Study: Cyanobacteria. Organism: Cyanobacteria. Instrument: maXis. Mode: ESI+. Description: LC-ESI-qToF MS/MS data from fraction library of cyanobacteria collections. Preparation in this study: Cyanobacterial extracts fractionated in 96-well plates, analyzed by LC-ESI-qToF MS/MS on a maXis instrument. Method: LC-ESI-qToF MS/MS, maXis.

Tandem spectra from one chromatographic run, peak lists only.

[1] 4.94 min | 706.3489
703.8427=38.3
702.8425=9.5
498.1880=8.1
494.1958=16.5
478.2168=10.2
477.7248=15.1
477.2244=83.1
476.7274=59.9
476.2251=75.1
475.7279=54.2
475.2235=100.0
466.2064=9.1
462.1661=9.2
459.2103=8.0
457.2539=7.7
456.2527=23.7
451.7309=8.3
444.1706=7.3
440.1704=10.2
439.1681=8.0
438.1733=11.4
434.2014=7.2
433.1983=10.3
432.1926=14.5
426.2219=16.5
424.2243=26.0
388.2693=10.9
388.2429=7.8
386.1776=8.9
383.1415=10.3
370.2378=9.0
368.1705=7.4
313.1859=8.1
312.1367=7.5
257.1080=6.9
165.0542=8.5

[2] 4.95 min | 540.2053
540.2004=18.2
538.2540=32.4
514.2350=15.0
507.4948=14.6
498.5039=10.7
498.4701=10.7
497.1946=25.7
496.1979=37.8
495.2007=49.6
494.2491=13.9
494.1984=100.0
488.7092=9.7
480.4914=9.6
458.1212=10.9
456.1811=9.9
452.1822=9.6
440.1772=22.9
439.1799=9.4
438.1745=17.0
434.2021=22.5
432.1981=19.3
420.1598=9.7
400.1902=9.4
374.2042=15.7
368.1638=11.0
362.1489=11.8
360.1602=12.9
344.1382=9.6
330.1939=9.7
323.1975=9.6
314.1880=9.7
294.1731=19.7
265.1933=9.7
243.1602=11.2
159.0110=12.0
151.0121=9.4

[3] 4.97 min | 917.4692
704.3287=2.0
664.7252=2.3
513.5405=2.1
481.2337=9.6
480.2316=32.9
479.2355=26.5
478.2330=100.0
477.7349=2.3
466.2701=11.9
465.2410=2.8
464.2379=7.9
463.2292=6.7
462.2273=27.3
461.2239=19.2
460.3257=2.1
460.2218=57.8
459.2487=9.9
458.2472=15.8
457.2542=8.5
456.2528=21.0
428.2313=2.8
427.2232=8.3
426.2241=14.0
425.2279=5.4
424.2242=5.4
381.2287=2.4
340.2098=2.0
318.1875=2.2
220.0562=4.1
218.0609=2.8
202.0401=4.8
200.0511=2.2
185.0152=3.9
169.0456=2.1
164.0710=3.3

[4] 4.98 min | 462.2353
462.2388=18.4
460.2271=13.1
459.2504=30.2
442.6786=6.1
430.2575=5.4
429.2348=12.0
428.2273=46.9
427.2250=100.0
426.2200=15.1
401.1609=5.9
390.7320=5.8
383.0491=5.6
363.8549=6.1
283.0536=5.4
269.1091=5.9
247.2231=5.4
221.0572=10.9
220.0562=14.3
204.0581=5.2
203.0499=8.3
203.0269=7.8
202.0451=7.5
200.0727=5.7
193.0457=5.2
189.1645=5.2
186.0243=5.4
185.0160=13.7
184.0895=5.6
183.0192=5.7
171.0383=8.0
165.0749=5.8
165.0542=5.6
157.0250=11.7
136.0771=5.6
109.1055=6.9
99.0730=5.5

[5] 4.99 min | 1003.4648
852.8772=7.6
759.1736=8.3
651.1031=7.8
552.2762=8.9
550.2804=10.7
549.3006=9.5
547.2178=7.6
546.2269=16.3
542.1928=12.0
541.2067=8.2
539.1857=8.7
522.1710=7.6
502.1973=9.5
501.2051=10.1
481.2318=14.0
480.2305=41.0
479.2381=33.8
478.2315=100.0
475.2157=7.6
466.2053=8.0
456.1854=7.6
452.1992=7.6
441.1674=9.9
440.1719=13.8
438.1713=7.8
434.1957=8.9
422.1649=8.2
337.0619=7.4
322.7041=13.2
315.1141=8.5
300.9641=7.4
283.1340=7.6
274.0211=9.7
263.0913=9.9
221.0073=9.9
205.1624=13.4

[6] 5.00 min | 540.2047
540.2056=11.0
538.1810=11.2
537.2755=14.7
515.2104=9.8
513.2161=12.3
507.4713=10.2
498.4837=19.6
498.2793=10.6
497.1926=13.5
496.1922=33.5
495.4362=10.6
495.1991=46.4
494.1999=100.0
483.2176=10.2
481.2308=12.7
478.2092=10.2
476.2128=14.9
463.0109=10.4
439.1712=13.9
438.1696=34.8
434.1929=12.3
432.2011=21.7
418.2249=9.8
408.1859=12.9
392.2089=17.8
380.1746=12.9
342.1571=14.7
332.1482=15.7
331.1573=10.4
312.1803=11.7
295.1552=12.7
294.2158=11.0
294.1706=18.8
280.1563=19.0
223.1156=10.4
182.0139=11.7

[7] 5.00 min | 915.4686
481.2335=8.7
480.2315=33.3
480.0734=2.6
479.2357=28.7
478.2332=95.1
466.2662=6.3
465.2328=2.5
464.2378=7.9
463.2892=2.4
463.2271=15.9
462.2260=30.9
461.2264=27.7
460.2221=100.0
459.2492=10.7
458.2507=17.1
457.2545=20.6
456.2508=25.8
432.2038=3.4
427.2251=2.6
426.2207=10.1
425.2261=7.8
424.2278=16.6
408.2124=3.7
388.2523=3.6
370.2340=3.0
341.2063=3.6
220.0526=3.2
218.0565=6.7
202.0426=3.3
200.0487=5.2
183.0704=2.3
179.1430=2.8
169.0431=2.2
164.0725=4.2
156.0342=2.3
111.0820=2.4

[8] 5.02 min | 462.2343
462.2382=36.5
460.2271=19.8
459.2478=14.5
456.2496=3.4
441.2340=3.3
429.2293=10.4
428.2287=31.3
427.2260=100.0
426.2215=5.8
425.9556=3.8
410.2155=5.8
371.2390=6.5
365.1583=3.9
289.2202=3.7
262.2144=3.9
225.2025=4.8
221.0601=8.1
220.0582=4.8
212.0628=3.9
210.0538=3.9
203.0426=4.6
202.0455=5.5
191.0550=3.3
189.1619=4.1
186.0233=5.9
183.0248=3.6
174.0495=4.5
165.0753=7.4
164.0713=3.4
159.0237=3.7
147.0485=3.5
147.0022=3.2
136.0784=3.4
133.9658=3.5
133.1012=3.4
117.0340=4.0

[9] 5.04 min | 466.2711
466.2698=100.0
464.2375=4.5
464.1852=1.5
463.2339=5.5
456.2655=2.1
452.2548=2.4
450.2555=1.4
445.2156=1.4
438.6983=1.4
424.2278=3.1
420.2787=1.8
418.2212=1.6
417.0297=1.9
408.1983=1.5
400.8506=1.7
400.2412=2.0
400.1855=1.3
397.0867=1.8
392.2246=1.4
382.2050=1.6
378.1932=2.1
352.0871=1.3
332.1957=1.7
277.1331=1.5
261.0011=1.5
242.1190=1.5
242.0912=1.6
234.1085=1.5
200.8506=1.3
196.1074=1.6
193.1925=1.6
183.0194=1.6
171.0359=1.8
164.1125=1.6
153.0903=1.3
152.1147=1.6

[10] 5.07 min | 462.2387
462.2383=98.8
460.2654=15.9
460.2264=14.8
459.2486=22.4
458.2365=7.0
442.1766=7.1
428.2253=49.9
427.2259=100.0
419.1819=7.3
410.2349=7.3
405.6893=7.3
389.2547=7.7
383.2208=8.7
343.2518=8.0
317.1097=9.3
299.0790=7.0
295.1997=15.3
277.1826=6.8
222.0631=9.3
220.0554=21.0
211.1568=8.3
203.0534=10.7
203.0302=7.1
202.0497=31.2
195.1249=9.7
193.1841=8.2
189.0743=7.1
187.9978=6.8
186.0210=13.1
185.0182=9.6
164.0704=14.8
163.0613=7.7
148.0583=8.0
147.0432=7.6
141.0681=10.2
138.0645=7.3

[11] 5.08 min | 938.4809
482.2352=6.2
481.2350=32.9
480.2325=100.0
479.2370=51.8
478.2335=96.8

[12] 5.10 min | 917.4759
690.2431=3.4
586.2556=3.4
542.1199=3.7
536.2888=3.2
481.2377=8.1
480.2304=29.8
479.2366=20.2
478.2332=100.0
468.2666=5.9
467.2749=8.1
466.2692=52.6
465.2421=3.4
464.2404=20.8
463.2404=24.2
462.2342=59.4
461.2321=8.1
460.2201=24.8
459.2530=9.3
458.2505=14.5
457.2573=15.4
456.2546=6.6
428.2805=4.7
426.2241=10.8
424.2257=5.1
413.0976=3.5
383.3419=3.8
370.2386=3.4
341.2950=3.1
280.1258=3.3
221.0609=3.9
218.0683=3.3
214.1340=3.3
207.1828=3.1
162.0163=3.1
147.0433=5.1
109.1050=3.2

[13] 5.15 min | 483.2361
483.2375=3.8
481.2337=86.3
480.2315=100.0
454.2357=2.7
454.1950=2.5
452.2567=2.0
444.2879=2.2
443.2594=2.0
424.2251=2.7
370.1716=2.1
250.1918=3.4
248.0311=2.1
219.0594=2.0
213.0752=2.1
210.9660=2.2
180.0675=2.2
149.0600=4.8

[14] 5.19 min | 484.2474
482.3087=5.5
482.2374=31.0
481.2341=100.0
480.2339=7.9
456.2444=9.0
454.1991=10.9
452.2583=5.3
435.5325=5.7
435.2211=5.2
430.2251=7.1
425.2351=8.1
424.2263=9.6
424.1926=5.7
419.1944=7.1
418.2485=6.1
408.3994=5.3
407.6960=5.4
400.2095=5.3
378.8940=7.0
360.2359=6.4
358.1165=5.5
341.1516=5.7
289.1018=6.4
288.9192=5.2
248.0376=5.8
223.1337=5.7
212.0977=5.2
203.1413=6.4
201.0650=5.7
185.0765=5.2
183.0679=6.8
174.0575=5.2
168.0538=5.3
164.0724=6.1
160.0190=6.0
137.0628=6.0

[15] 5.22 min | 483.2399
483.2372=6.1
481.2342=79.9
480.2311=100.0
480.0865=2.1
468.7015=2.4
454.2022=4.2
434.2582=2.1
424.2292=3.1
346.1716=2.3
286.9235=2.0
247.0950=2.8
218.0592=2.2
201.9828=2.1
178.0917=2.3
177.0576=2.4
164.0767=2.4
149.0637=2.0
136.0767=2.1
131.1616=2.0
124.0526=2.1

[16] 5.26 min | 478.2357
478.2348=100.0
476.2260=0.9
475.7279=0.8
475.2230=1.1
460.2192=0.6
456.2447=0.5
430.2042=0.5
304.0704=0.9

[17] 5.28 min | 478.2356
478.2351=100.0
476.7260=0.5
475.7273=0.7
460.2236=0.6
427.2774=0.6
304.0725=1.4

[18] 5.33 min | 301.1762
301.1764=100.0
299.2082=7.6
299.1699=10.8
285.2373=5.9
285.1298=3.7
258.2782=5.6
242.8842=4.7
241.0920=4.8
238.9741=4.4
226.1097=4.9
224.0886=4.3
217.2343=4.2
207.0708=4.0
187.1094=4.0
173.0271=5.1
161.1030=5.2
157.0176=4.6
153.0855=4.1
148.0438=6.6
130.0836=6.2

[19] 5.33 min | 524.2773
524.2741=100.0
522.2509=5.9
521.2167=5.2
500.2801=5.2
494.2356=5.9
493.2504=6.4
492.2458=6.4
488.2916=6.0
476.2183=5.6
453.1138=6.0
447.3001=5.4
439.2482=5.3
438.1687=5.3
432.2783=5.3
421.1721=5.7
420.9925=5.4
412.2076=5.7
400.1971=5.2
386.3470=6.7
383.3102=5.4
381.7146=7.0
368.6952=5.3
365.1429=6.3
322.1218=6.0
313.1745=6.4
306.2341=6.3
298.8621=7.2
279.1538=8.9
267.0632=5.3
252.1343=6.7
252.0174=5.2
221.0370=5.6
219.0593=5.7
196.1741=5.6
190.9778=7.2
167.0543=8.2

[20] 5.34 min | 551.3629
551.3619=100.0
549.3365=7.0
548.3218=6.1
537.3669=7.0
508.9919=6.5
478.2266=7.7
462.1463=5.5
404.6878=5.7
402.6689=6.1
396.6622=7.3
344.3155=6.0
336.1766=5.0
322.6935=5.8
317.1698=5.6
313.1678=69.5
299.1525=11.9
296.1595=17.6
295.2285=6.6
295.1579=58.4
293.2060=7.9
292.1613=6.9
284.1610=6.1
282.1448=7.2
281.2003=6.2
281.1431=34.3
279.1912=8.3
264.1348=6.6
263.1346=32.2
248.1000=5.7
242.2798=5.0
221.1228=5.3
217.1228=8.6
193.1149=5.7
135.1174=5.1
108.9761=6.2
57.9819=5.0

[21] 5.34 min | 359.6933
343.1756=5.6
341.2247=10.4
341.1659=6.5
339.1438=8.0
337.1496=6.0
332.1808=7.7
332.1446=5.6
331.1807=6.0
318.1273=5.6
314.1436=5.6
313.1710=5.9
312.1471=11.0
311.1214=7.4
305.1069=7.8
304.1276=6.2
301.2128=6.2
301.1755=10.7
287.1122=5.7
283.1307=7.1
282.2040=5.9
281.1978=16.3
280.1956=30.0
280.1610=6.6
279.1930=100.0
276.1631=8.1
274.1365=6.2
262.0660=5.6
259.1074=7.8
258.1381=7.1
248.1063=5.7
247.0418=8.3
234.1235=7.2
169.0017=6.6
132.8854=6.6

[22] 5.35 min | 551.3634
551.3616=100.0
537.3666=3.0
526.9878=3.6
520.3671=3.0
494.2450=3.5
479.1447=3.1
438.1766=5.4
410.0690=2.9
374.1710=3.0
331.1786=13.7
314.1679=16.3
313.1687=42.7
301.1952=3.0
301.1685=4.3
299.1507=11.0
296.1613=11.8
295.1578=40.5
293.2078=6.2
285.1698=3.2
282.1471=3.0
281.1442=30.5
280.1927=3.7
279.1925=9.5
264.1363=9.0
263.1307=37.9
255.1593=4.1
253.1620=3.2
237.1900=3.2
237.1532=3.7
217.1226=3.2
147.0623=2.9
143.9182=3.5
139.0404=3.2
137.0276=2.9
135.1173=3.0
61.9319=2.9

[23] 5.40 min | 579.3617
579.3593=100.0
577.7058=11.5
562.9417=11.7
559.3988=12.2
544.2991=11.7
523.2951=10.9
503.3515=10.9
473.8376=12.2
466.4083=16.4
456.2475=10.9
454.0887=11.2
408.1861=14.8
335.1979=13.8
325.2408=12.2
325.1931=12.8
321.2287=11.5
321.1674=13.8
321.1338=13.0
320.2256=25.3
319.1362=10.9
302.1769=30.7
301.1754=90.6
289.1660=10.7
286.1118=12.5
281.1923=12.0
280.2488=10.9
279.1938=46.9
261.1071=11.2
260.1209=12.0
257.2119=14.3
223.1366=15.1
215.0871=12.5
209.0830=10.4
205.1571=11.2
177.0550=16.9
151.0270=13.3

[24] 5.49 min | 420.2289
420.2268=100.0
418.2148=7.8
417.7614=3.2
417.7208=4.1
402.2261=3.0
396.6863=2.9
382.1621=2.8
380.1304=3.5
378.2009=2.9
373.1616=4.6
351.2912=3.6
349.2068=3.7
336.1751=2.7
321.2013=3.5
320.1502=2.9
319.1469=3.0
316.2989=2.9
311.2199=2.7
295.1588=5.7
283.1577=3.6
281.0422=2.9
277.1131=3.2
273.0703=3.3
267.1967=2.9
263.1347=4.1
261.1844=4.2
207.1798=5.7
207.1368=2.7
184.0897=3.7
182.0785=3.0
157.0975=2.7
150.0870=2.9
145.0641=3.5
131.0842=3.7
123.1191=2.7
121.0744=3.2

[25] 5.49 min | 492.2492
492.2490=100.0
490.3299=7.7
490.2672=7.9
490.2198=8.7
489.7485=7.9
489.3434=6.9
472.1587=6.6
459.8397=6.8
443.1429=6.8
432.1628=6.9
422.2226=6.9
419.2554=6.9
411.2230=6.6
407.1737=6.8
392.1733=7.7
384.1797=7.6
369.2383=7.2
349.0284=8.7
317.1594=7.1
312.2880=10.0
296.1613=6.8
278.2057=6.4
262.1597=6.4
256.1090=6.9
253.1055=7.9
243.1170=6.8
239.0912=8.0
226.9667=7.6
196.1018=7.1
192.1071=7.4
178.0934=6.8
164.1061=7.9
138.0944=9.5
135.0851=7.7
134.0649=6.6
131.0227=8.2

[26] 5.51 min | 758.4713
758.4816=2.3
729.8250=2.2
682.6937=2.8
623.1201=2.1
613.0876=2.1
597.5833=2.3
569.5328=2.2
548.3829=2.1
491.7629=2.2
480.2482=2.8
478.2346=5.0
472.2581=2.4
423.2272=6.6
422.2249=22.6
421.2309=16.9
420.4051=2.4
420.3287=2.1
420.2273=100.0
418.2111=3.0
407.1778=2.4
395.2054=2.5
377.2146=5.6
363.2409=2.1
363.1421=2.1
362.2383=16.0
362.1721=2.2
361.2362=56.8
330.1389=3.5
329.1562=2.2
302.1219=2.1
301.1755=3.9
295.1588=2.3
267.7793=2.0
260.0761=2.9
201.0649=2.2
182.0060=3.0

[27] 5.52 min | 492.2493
492.2521=100.0
481.7667=5.1
445.1314=4.3
444.2922=4.6
443.3741=5.2
441.0978=4.3
421.2319=5.2
412.2468=5.5
394.1419=4.3
378.6730=5.4
363.8210=4.5
363.1951=7.1
343.0799=6.0
336.1859=4.5
335.1797=5.2
334.1587=5.0
331.1048=4.6
294.0999=5.1
288.9359=5.5
280.1255=4.6
260.0536=4.4
250.0723=4.3
235.0653=5.1
230.0796=5.2
221.0815=5.1
219.8966=5.2
217.0262=4.7
201.0564=5.5
192.0987=5.2
188.1506=4.3
182.0193=4.7
180.0275=5.7
161.0122=4.3
150.0992=5.6
139.0946=4.2
123.0816=4.9

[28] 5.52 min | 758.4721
756.4406=2.7
685.3130=2.3
504.1643=2.1
424.9048=2.4
423.2265=16.8
423.0119=2.4
422.2240=35.6
421.2307=28.3
420.2282=100.0
419.9685=2.2
418.2060=2.7
363.2408=2.8
363.1534=2.1
362.2869=2.1
362.2370=20.3
361.2348=75.0
361.0822=2.1
359.0395=2.2
301.1797=2.6
290.1006=2.1
257.1194=2.2
199.1620=2.8
163.0181=2.2

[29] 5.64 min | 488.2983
488.2970=100.0
473.2628=39.6
457.7181=43.1
447.1540=36.2
431.1301=34.5
426.1848=45.7
421.1692=35.4
419.1809=52.6
413.3085=34.5
402.1750=35.4
386.2269=37.1
383.1548=61.2
368.2417=33.6
365.1421=36.2
359.3646=38.8
355.1935=44.0
352.6891=33.6
347.0468=33.6
342.9185=36.2
332.0585=34.5
325.2802=36.2
314.9385=37.9
306.2466=39.6
278.2025=37.9
259.1308=36.2
232.0583=37.1
230.1013=35.4
210.1090=37.1
198.0464=37.1
189.1623=42.2
168.0851=39.6
165.0726=35.4
154.0451=34.5
152.0144=38.8
137.0583=56.9
123.1172=37.9

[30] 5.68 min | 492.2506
492.2504=100.0
490.2449=0.7
489.3049=0.7
447.2083=0.5
416.1531=0.5
243.1174=0.6
